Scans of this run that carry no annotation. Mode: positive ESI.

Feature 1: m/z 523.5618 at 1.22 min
strong (>30%): 505.9281 504.1156 165.0219 448.8604 300.1547 279.9904 283.8965
medium (5-30%): 256.0533 194.9890 503.7679

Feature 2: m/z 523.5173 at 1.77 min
strong (>30%): 284.2094 359.0535 463.9592 350.9378 226.1158 300.0236 437.0850 268.1155 504.4276 479.0528 269.1771
medium (5-30%): 208.0516 242.1744
weak (<5%): 298.0426

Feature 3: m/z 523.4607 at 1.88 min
strong (>30%): 514.8137 467.8657 504.7711
medium (5-30%): 462.7083 463.0724

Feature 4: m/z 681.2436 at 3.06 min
strong (>30%): 663.7407 351.9633 540.7950 542.9591 438.8058
medium (5-30%): 646.3028 664.5524 661.4273 617.8972 578.7404 334.0840 659.2971 643.8331 352.8328 619.8047 661.6863 642.9620 632.8650

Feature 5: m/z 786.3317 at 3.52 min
strong (>30%): 767.9400 768.8774
medium (5-30%): 750.9484 769.9272 749.9500 766.9916 771.1473 494.4599 769.0321 770.0877 751.9319
weak (<5%): 748.9282 768.2034

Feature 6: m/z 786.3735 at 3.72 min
strong (>30%): 767.9592 768.9294
medium (5-30%): 749.9614 769.9572 714.9711 750.9442 768.1460
weak (<5%): 751.9480

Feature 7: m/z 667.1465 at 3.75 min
strong (>30%): 649.0333 650.9995 649.9803
medium (5-30%): 648.0688 630.9845 647.7397 612.9383 540.9244 603.8610 569.0254 633.0533 601.8359 603.1205 560.0223 632.0256 437.8970 613.8650 602.0313

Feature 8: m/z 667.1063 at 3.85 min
strong (>30%): 649.0754 647.9924 553.2782 424.9906 586.9907 553.0846 649.8817 349.9596 344.8358 631.1367 628.0220 314.8356 574.9590 594.8972 650.3661 482.7714
medium (5-30%): 603.0221 567.9596

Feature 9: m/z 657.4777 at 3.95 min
strong (>30%): 639.1221 640.1063
medium (5-30%): 621.1189 486.9289 622.1277 505.1372 485.9732 620.2930 640.3088 503.9672
weak (<5%): 483.9281 351.9782 505.9720

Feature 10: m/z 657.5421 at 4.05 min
strong (>30%): 639.1141 640.1256
medium (5-30%): 622.1011 293.8658 496.9594 414.8648 429.8968 620.9958 311.8634
weak (<5%): 486.9593 638.0142 479.9281

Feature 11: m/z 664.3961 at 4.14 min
strong (>30%): 646.9531 645.9830 628.9447 617.9341 607.3114 599.9845
medium (5-30%): 590.9089 608.2119 583.9551 601.0024 610.9753 629.9147 647.9905 554.9104 567.5453 535.9585 555.9357 551.0891

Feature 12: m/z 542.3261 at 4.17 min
strong (>30%): 453.9135 470.0101 467.8746 450.9534 480.0722 329.7404 315.8106 495.9152 524.1012 316.8095 404.9573 436.8343 254.7173 269.8389 299.8317 449.8858 497.0013 524.9905

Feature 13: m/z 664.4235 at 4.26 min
strong (>30%): 342.9006
medium (5-30%): 248.9076 607.2693 551.1838 647.0311 343.8940 613.0190 344.9224 552.1450 645.9224 376.9312
weak (<5%): 249.0424 495.2095 226.9281 604.9291 564.9597 617.8434 581.2094

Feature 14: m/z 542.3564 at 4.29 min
strong (>30%): 316.8616
medium (5-30%): 320.8795 523.9518 522.8435 495.9652 485.6902 513.3682 198.9590
weak (<5%): 377.8966 524.8966 297.8346 526.0842

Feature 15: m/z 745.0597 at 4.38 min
strong (>30%): 383.9072
medium (5-30%): 384.7955 727.0731 723.5549 685.5218 710.8973 343.8971 396.9289 500.2103 668.1472 529.0902 613.0844 708.1160 381.9282
weak (<5%): 391.9292 710.0007 590.5216 455.0532

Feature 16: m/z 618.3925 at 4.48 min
strong (>30%): 480.9747 487.9576 356.9268
medium (5-30%): 481.9157 488.9356 296.9858 298.9447 600.0779 297.9457 314.9935 454.9932 601.0214 374.9882 357.8945 480.4729 602.0011
weak (<5%): 315.9218 452.9496

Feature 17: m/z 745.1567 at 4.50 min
strong (>30%): 728.0439 514.0440 691.0375 726.2383 710.9741 440.9594 727.1752 710.0223 725.9309 534.8661 687.1215 697.2723 284.8345 515.0531 515.8044 363.8659
medium (5-30%): 713.1467 283.8549

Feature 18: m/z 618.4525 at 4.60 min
strong (>30%): 374.9271 488.8553 564.3346 356.9779 487.9950 482.0630 599.9960 298.8654 357.9580
medium (5-30%): 602.0222 600.9288 297.9212 324.8968 480.9077 512.0543 455.0674 582.1788 561.4294

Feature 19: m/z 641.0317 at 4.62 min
strong (>30%): 623.0851 624.1002
medium (5-30%): 487.9791 485.9482 488.9971 487.0140 503.8773
weak (<5%): 328.9606

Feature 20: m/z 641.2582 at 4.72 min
strong (>30%): 623.0984 624.0239
medium (5-30%): 504.0516 513.6779 489.0515 255.8968 342.9907 518.9285 512.0057 621.4297 487.9376 603.9606 622.2091 409.7102 503.4924 564.8654 592.0176 363.1473

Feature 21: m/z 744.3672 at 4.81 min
strong (>30%): 513.9718 514.9276 283.8905
medium (5-30%): 513.5355 512.9797 725.1998
weak (<5%): 512.6544

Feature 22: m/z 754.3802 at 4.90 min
strong (>30%): 736.0096 736.9493
medium (5-30%): 718.0029 737.9512 718.9868 719.9806
weak (<5%): 735.0702

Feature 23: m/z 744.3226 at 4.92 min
strong (>30%): 390.9447 725.0558 711.9796 724.8118 711.0859 369.9771 393.0096 694.9371 714.0220 375.8347 513.9802 725.8816 713.0020 413.4287 411.8967 375.0160 713.1989 513.0536

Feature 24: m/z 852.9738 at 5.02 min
strong (>30%): 706.3621 707.3489
medium (5-30%): 398.1402 708.3909 707.5244 399.1341 380.1494

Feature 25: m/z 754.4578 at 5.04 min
strong (>30%): 736.0110 736.9305 737.9731
medium (5-30%): 718.0035 719.0362 734.9348 528.8662 401.9925
weak (<5%): 689.8665 403.8968 402.8026 708.0247

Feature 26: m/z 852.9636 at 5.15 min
strong (>30%): 706.3956 707.3510
medium (5-30%): 398.1809 708.3350 816.9623 624.1213 833.2477 835.9417 763.2405 834.2036 374.8655 435.8342 714.1003 459.9306 817.9302 791.1791 607.9916 585.4594

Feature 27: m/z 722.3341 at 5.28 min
strong (>30%): 703.9606 704.9503
medium (5-30%): 685.9728 705.9673 686.9877
weak (<5%): 687.9265

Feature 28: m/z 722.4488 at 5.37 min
strong (>30%): 705.9550 703.9788
medium (5-30%): 687.9732 704.9826 685.9127 609.7568 375.8058 374.9782 373.8975 706.1535 565.7944 386.7742 389.8990 496.8184
weak (<5%): 579.0719 677.7833 272.9908 703.3407

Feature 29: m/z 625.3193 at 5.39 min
strong (>30%): 487.9086 489.0173
medium (5-30%): 459.9476 490.0046 530.6570 607.0467 606.1069 363.8159 589.0270 467.0540 585.1158 461.9425 280.1559 200.9133 460.9280 394.8032 484.0701 323.9280

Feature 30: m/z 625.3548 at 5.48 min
strong (>30%): 487.9657 606.9897 490.0532 596.4592 514.1174 459.8033 598.2162 441.9280 605.9911
medium (5-30%): 607.9634 206.8657 391.2404 589.1501 509.0841 579.8351 274.1783 594.7714 542.8972

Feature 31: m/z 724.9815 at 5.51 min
strong (>30%): 691.0308 693.0149 373.9314 692.0507 706.9405 662.2501
medium (5-30%): 357.9517 498.0052 661.2299 453.8031 643.2093 708.9432 706.0556 704.8784 463.8040 357.0258 689.1600 680.0868

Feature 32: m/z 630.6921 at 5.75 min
strong (>30%): 612.1197 613.1569 441.9330
medium (5-30%): 614.0633 442.8941 385.9066 584.1754 566.0378 407.9647 460.0422 614.2077
weak (<5%): 386.9866 370.8968

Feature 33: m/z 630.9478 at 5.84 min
strong (>30%): 614.1732
medium (5-30%): 612.1569 443.9634 586.1936 387.9572 441.9428 369.9749 615.1984 613.1895
weak (<5%): 568.1569

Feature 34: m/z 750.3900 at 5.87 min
strong (>30%): 717.9167 688.1389 720.0458 669.8840 732.0647 701.9598 685.8347 748.2498
medium (5-30%): 731.0173 677.0535 718.0566 713.2415 733.9598 508.8663 706.0215 732.5065 686.0726 718.8463

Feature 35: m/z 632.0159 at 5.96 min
strong (>30%): 614.1843 612.1586
medium (5-30%): 615.1594 441.9380 613.1866 443.9485 584.2554 442.9412 586.2267 387.9952 385.9481
weak (<5%): 460.0275

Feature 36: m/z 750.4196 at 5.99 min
strong (>30%): 541.7151 731.9405 731.1124 699.1159 492.8971 668.4191 524.9908 676.2729 733.1320 629.2426 330.8343 428.8656 461.8033
medium (5-30%): 383.9906 733.9890 732.2066 688.1465 721.0842

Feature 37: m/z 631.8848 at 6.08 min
strong (>30%): 612.1675 614.2021 613.1585 441.8924
medium (5-30%): 385.9639 584.1659 615.1531 459.9605 442.9126 596.0801
weak (<5%): 443.9035

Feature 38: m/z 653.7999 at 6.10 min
strong (>30%): 427.9023 634.2125 425.9684 636.1559 201.8258 505.9597
medium (5-30%): 606.0217 333.8185 428.8975 539.8661 590.2094 517.0538 407.8951 435.9591 263.9595 608.1470 426.9850 273.8349

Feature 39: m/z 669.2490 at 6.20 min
strong (>30%): 650.9511 651.9758 330.8925 652.9528 302.8722 331.9618
medium (5-30%): 649.9329 632.1156 632.9272 598.1156 274.8661 623.0901 627.0215 638.9283 634.0512 321.0506 651.4084 621.1163

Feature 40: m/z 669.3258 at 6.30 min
strong (>30%): 651.0206 632.9520 652.1405
medium (5-30%): 332.9915 633.9000 330.7117 426.0765 633.3720 496.8353 650.1407 274.8030 510.9905 246.8343 413.9285 639.4900 649.8958 648.5214 302.9270

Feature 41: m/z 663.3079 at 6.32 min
strong (>30%): 644.9698
medium (5-30%): 645.9169 551.0547 552.0531 479.9821 607.2485 543.3656 607.4244 552.5225 495.1414 631.9285 608.2214 496.0780 608.0417
weak (<5%): 582.8971

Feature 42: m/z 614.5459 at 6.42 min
strong (>30%): 596.1636
medium (5-30%): 597.1486 425.9620 578.0889 598.1331 568.2812 369.8930
weak (<5%): 534.1812

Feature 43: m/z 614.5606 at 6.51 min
strong (>30%): 596.2180 597.0565
medium (5-30%): 425.9417 550.1088 441.9389 278.8970 577.0254 560.1786 595.2374 568.9594 381.8655 387.9594 489.0530 366.0533 283.8033 443.1164 445.9594 552.7720

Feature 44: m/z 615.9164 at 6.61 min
strong (>30%): 598.1351
medium (5-30%): 599.2516 598.3301 570.2133 443.9196 410.8371 387.9168 580.1104

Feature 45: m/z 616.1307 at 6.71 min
strong (>30%): 598.2041 597.2368 596.0544 596.2484 441.9591 389.9913 599.3847
medium (5-30%): 346.8032 546.8733 584.1470 596.9742 444.0473 598.9648 442.9705 365.8344 599.1001 580.1539 588.1777

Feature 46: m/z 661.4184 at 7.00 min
strong (>30%): 642.9552 643.9498
medium (5-30%): 645.0516 600.0032 376.8655 364.8380 642.1628 551.1621 473.0842
weak (<5%): 416.0553 625.1786 644.3152

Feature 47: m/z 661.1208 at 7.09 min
strong (>30%): 641.1732 642.1205 623.1601
medium (5-30%): 642.9802 624.1485 643.2058 643.9457 625.3474 598.9354 607.1575 579.0988 616.9946
weak (<5%): 624.8496 543.2180 597.1893

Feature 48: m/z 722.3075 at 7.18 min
strong (>30%): 703.9647 704.9684
medium (5-30%): 706.0596 720.0718 685.8470 505.9671 702.9058 686.9518 687.9866 317.8656 435.1780 687.2060 662.9819 669.9917 703.0731 455.9908 685.2741 703.2797

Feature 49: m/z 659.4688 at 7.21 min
strong (>30%): 641.1494 623.0358 642.1641
medium (5-30%): 624.0405 642.9445 624.2537 587.0618 623.1970 628.9279 640.6676 430.8970 641.6622 397.9912 588.1331 528.1780 414.8839 621.1779 472.8979

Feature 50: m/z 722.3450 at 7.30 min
strong (>30%): 705.0483 704.8361 703.0658 704.2608 706.1035 662.0239 515.9906 496.5533 709.6157 568.1156 717.8968 657.6778
medium (5-30%): 387.6894 477.8730 295.9281 370.9963 701.1787 665.1779

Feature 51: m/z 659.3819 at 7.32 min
strong (>30%): 641.1105 623.1875 624.1156
medium (5-30%): 642.9757 642.0786 605.1642 625.0235 587.1603 606.0559 363.8035 640.2828 607.0538 390.0219 640.0864 623.3692 580.8031 292.8971 378.7409

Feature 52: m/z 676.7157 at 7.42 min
strong (>30%): 659.3273
medium (5-30%): 503.0476 641.2830 642.3013 660.2678 657.1291 484.9903 640.4011 503.9812 239.0258 593.2361 656.9096 642.9255 644.8696
weak (<5%): 427.9282 458.8996 578.0538 658.2142

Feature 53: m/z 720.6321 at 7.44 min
strong (>30%): 703.3355 547.1535 685.3665
medium (5-30%): 503.0516 704.3854 218.9597 704.2081 528.9513 686.2005 684.8465 238.8778 329.7217 354.0393 684.3990 308.9558 311.2407 548.2200 683.1781

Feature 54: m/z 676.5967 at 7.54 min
strong (>30%): 658.0923 659.0888 656.9677 657.2005 375.8114 598.9832 621.2213 640.3820 343.1158 366.8655 614.2720 483.0530 660.1392 593.1517 617.3655
medium (5-30%): 308.9287 503.0849 395.9284

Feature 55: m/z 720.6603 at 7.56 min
strong (>30%): 700.8087 646.8468 555.2000 622.0542 684.3240 642.1504 548.0610 552.9905 300.9904 475.0846
medium (5-30%): 675.8721 510.7720 703.1489 687.1303 310.9283 493.8040 684.0847 542.9283

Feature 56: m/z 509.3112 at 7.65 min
strong (>30%): 283.0154 473.0533 279.1469 448.0222 490.3233 450.6779 490.9454
medium (5-30%): 491.0953 352.9279 415.7734 376.1794 266.0195 357.9908 492.7709 251.0830 491.2454 185.1143 249.0195

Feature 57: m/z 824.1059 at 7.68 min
strong (>30%): 509.0374
medium (5-30%): 510.0162 805.0627 787.0293 338.0698 806.1386 336.0497 804.2087 511.0620 336.9998 787.9991
weak (<5%): 807.1911 581.7726 787.2012

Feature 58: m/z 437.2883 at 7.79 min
strong (>30%): 302.9043
medium (5-30%): 303.8692 406.8171 304.8624 304.0549 419.8344
weak (<5%): 172.9905

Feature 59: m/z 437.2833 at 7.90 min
strong (>30%): 302.9598
medium (5-30%): 406.9498 194.8963 215.0837 136.9284 418.0838 366.1190

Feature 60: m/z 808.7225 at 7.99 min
strong (>30%): 791.1694 789.1561 750.9584 678.6909 790.3756 436.9312 662.5560 677.6155 642.9291 793.0532 548.8984 772.3432 773.0786 663.0848 745.6197 773.2504 494.2434 473.0844

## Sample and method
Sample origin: Fungi
MS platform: amaZon X
Preparation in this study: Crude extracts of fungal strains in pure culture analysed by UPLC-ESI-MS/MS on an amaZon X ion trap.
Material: crude extract of pure fungal culture
Method: UPLC-ESI-MS/MS, amaZon X
Setting: root endosphere isolate
Title: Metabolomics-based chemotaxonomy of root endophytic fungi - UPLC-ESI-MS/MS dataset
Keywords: Endophytes, Fungi
